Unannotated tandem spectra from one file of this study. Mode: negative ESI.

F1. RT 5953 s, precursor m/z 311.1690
Top: 183.0072. High: 293.2992. Mid: 184.0691; 197.0874; 198.1120; 239.2526; 267.2228. Low: 247.2715; 253.2058.

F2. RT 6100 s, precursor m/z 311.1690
Top: 183.0036. High: 293.3549. Mid: 183.9890; 197.1417; 198.0656. Low: 170.0809.

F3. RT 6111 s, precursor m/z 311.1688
Top: 183.0117. Mid: 184.0904; 197.0696; 198.0688; 247.1194; 267.1449; 293.2613.

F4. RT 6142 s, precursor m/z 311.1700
Top: 183.0141. Mid: 183.9406; 197.1278; 198.1292; 239.2134; 247.3043; 267.2385; 293.3272. Low: 169.9532; 240.1699.

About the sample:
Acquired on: LTQ-FT
